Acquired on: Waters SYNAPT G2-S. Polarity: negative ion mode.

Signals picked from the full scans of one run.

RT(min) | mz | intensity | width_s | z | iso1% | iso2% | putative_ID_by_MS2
0.76 | 119.035 | 4.0e3 | 12 | - | - | - |
0.76 | 189.003 | 3.5e3 | 17 | - | - | - |
0.76 | 101.024 | 2.8e3 | 17 | - | - | - |
0.85 | 191.019 | 1.1e6 | 24 | 1 | 5 | 1 | Citric acid, C6H8O7 [M-H]-
0.85 | 111.009 | 5.7e5 | 17 | 1 | 4 | 1 |
0.85 | 129.019 | 6.2e4 | 17 | 1 | 5 | - |
0.85 | 254.979 | 9.7e3 | 17 | - | - | - |
0.85 | 124.991 | 8.5e3 | 17 | - | - | - |
0.85 | 147.029 | 8.2e3 | 20 | - | - | - |
0.85 | 175.023 | 3.2e3 | 13 | - | - | - |
0.85 | 233.010 | 2.7e3 | 25 | - | - | - |
0.85 | 216.032 | 2.4e3 | 17 | - | - | - |
0.91 | 167.020 | 2.4e5 | 13 | 1 | 5 | - |
0.91 | 216.908 | 4.1e4 | 17 | - | - | - |
0.91 | 286.967 | 2.5e4 | 17 | - | - | - |
0.91 | 173.986 | 1.7e4 | 20 | - | - | - |
0.91 | 336.856 | 9.9e3 | 17 | - | - | - |
0.91 | 194.926 | 4.2e3 | 17 | - | - | - |
0.91 | 280.025 | 3.2e3 | 20 | - | - | - |
0.91 | 243.060 | 3.2e3 | 17 | - | - | - |
0.91 | 218.904 | 3.1e3 | 17 | - | - | - |
0.91 | 232.881 | 2.5e3 | 17 | - | - | - |
0.99 | 405.023 | 5.3e4 | 12 | 1 | 12 | 3 |
0.99 | 310.965 | 2.6e4 | 15 | 1 | 7 | - |
0.99 | 381.024 | 7.9e3 | 15 | 1 | 13 | - |
0.99 | 435.952 | 6.6e3 | 15 | - | - | - |
0.99 | 205.034 | 6.1e3 | 20 | - | - | - |
0.99 | 420.994 | 3.0e3 | 15 | - | - | - |
1.04 | 427.004 | 1.5e4 | 17 | 1 | 12 | - |
1.04 | 332.947 | 1.5e4 | 17 | 1 | 10 | - |
1.04 | 188.001 | 5.6e3 | 17 | - | - | - |
1.04 | 448.985 | 4.8e3 | 25 | - | - | - |
1.04 | 442.977 | 4.8e3 | 20 | - | - | - |
1.04 | 151.026 | 4.1e3 | 17 | - | - | - |
1.04 | 546.950 | 3.6e3 | 25 | - | - | - |
1.04 | 348.921 | 2.9e3 | 25 | - | - | - |
1.04 | 452.894 | 2.8e3 | 24 | - | - | - |
1.10 | 128.035 | 7.0e3 | 15 | - | - | - |
1.10 | 387.012 | 6.8e3 | 12 | - | - | - |
1.10 | 249.005 | 3.8e3 | 15 | - | - | - |
1.10 | 173.092 | 2.7e3 | 24 | - | - | - |
1.18 | 222.990 | 1.8e5 | 17 | 1 | 6 | - |
1.18 | 189.039 | 1.8e4 | 13 | - | - | - |
1.18 | 302.048 | 1.3e4 | 17 | - | - | - |
1.18 | 240.049 | 1.1e4 | 17 | - | - | - |
1.18 | 342.040 | 9.0e3 | 17 | - | - | - |
1.18 | 264.052 | 6.8e3 | 17 | - | - | - |
1.18 | 342.937 | 5.9e3 | 17 | - | - | - |
1.18 | 188.055 | 3.8e3 | 12 | - | - | - |
1.18 | 440.005 | 2.8e3 | 20 | - | - | - |
1.24 | 260.021 | 1.3e5 | 17 | - | - | - | C9H10NO6S-
1.24 | 282.002 | 3.3e4 | 17 | 1 | 8 | - |
1.24 | 263.020 | 1.8e4 | 17 | 1 | 10 | - |
1.24 | 214.016 | 1.7e4 | 17 | - | - | - |
1.24 | 202.071 | 8.7e3 | 17 | - | - | - |
1.24 | 117.019 | 7.2e3 | 17 | - | - | - |
1.24 | 279.069 | 6.2e3 | 13 | - | - | - |
1.24 | 221.065 | 5.1e3 | 13 | - | - | - |
1.24 | 190.964 | 4.7e3 | 17 | - | - | - |
1.24 | 180.065 | 4.4e3 | 13 | - | - | - |
1.24 | 301.052 | 3.7e3 | 17 | - | - | - |
1.24 | 418.104 | 2.6e3 | 12 | - | - | - |
1.24 | 359.051 | 2.5e3 | 21 | - | - | - |
1.32 | 192.980 | 3.5e4 | 17 | - | - | - |
1.32 | 197.067 | 1.1e4 | 21 | 1 | 11 | - |
1.32 | 147.029 | 5.0e3 | 17 | - | - | - |
1.38 | 188.985 | 9.7e3 | 25 | - | - | - |
1.38 | 328.040 | 8.5e3 | 12 | 1 | 23 | - |
1.38 | 205.033 | 5.8e3 | 17 | - | - | - |
1.38 | 218.047 | 5.4e3 | 28 | - | - | - |
1.38 | 253.080 | 3.9e3 | 13 | - | - | - |
1.38 | 289.053 | 2.5e3 | 20 | - | - | - |
1.46 | 324.068 | 2.5e4 | 15 | 1 | 16 | - |
1.46 | 188.001 | 2.3e4 | 12 | - | - | - |
1.46 | 232.026 | 6.8e3 | 20 | 1 | 9 | - |
1.46 | 280.025 | 5.1e3 | 15 | - | - | - |
1.46 | 161.044 | 4.4e3 | 15 | - | - | - |
1.46 | 167.034 | 3.1e3 | 15 | - | - | - |
1.52 | 182.044 | 2.4e4 | 25 | - | - | - |
1.52 | 138.055 | 1.4e4 | 16 | - | - | - |
1.52 | 180.051 | 1.3e4 | 16 | - | - | - |
1.52 | 147.065 | 6.6e3 | 16 | - | - | - |
1.52 | 144.066 | 5.6e3 | 16 | - | - | - |
1.52 | 142.050 | 5.2e3 | 16 | - | - | - |
1.57 | 215.102 | 5.5e4 | 12 | 1 | 9 | - |
1.57 | 319.062 | 4.2e4 | 15 | - | - | - |
1.57 | 204.979 | 1.8e4 | 20 | 1 | 8 | 4 | C6H5O6S-
1.57 | 173.092 | 6.1e3 | 12 | - | - | - |
1.57 | 341.044 | 4.7e3 | 20 | - | - | - |
1.65 | 181.035 | 2.3e5 | 17 | - | - | - |
1.65 | 383.113 | 2.5e4 | 12 | 1 | 14 | - |
1.65 | 138.030 | 1.1e4 | 17 | - | - | - |
1.65 | 234.000 | 4.3e3 | 20 | - | - | - |
1.65 | 178.072 | 4.1e3 | 12 | - | - | - |
1.65 | 219.075 | 3.0e3 | 12 | - | - | - |
1.65 | 298.039 | 2.9e3 | 28 | - | - | - |
1.65 | 432.015 | 2.6e3 | 12 | - | - | - |
1.71 | 177.021 | 6.9e4 | 20 | - | - | - |
1.71 | 218.995 | 5.7e4 | 29 | 1 | 8 | 5 |
1.71 | 245.112 | 1.2e4 | 21 | - | - | - |
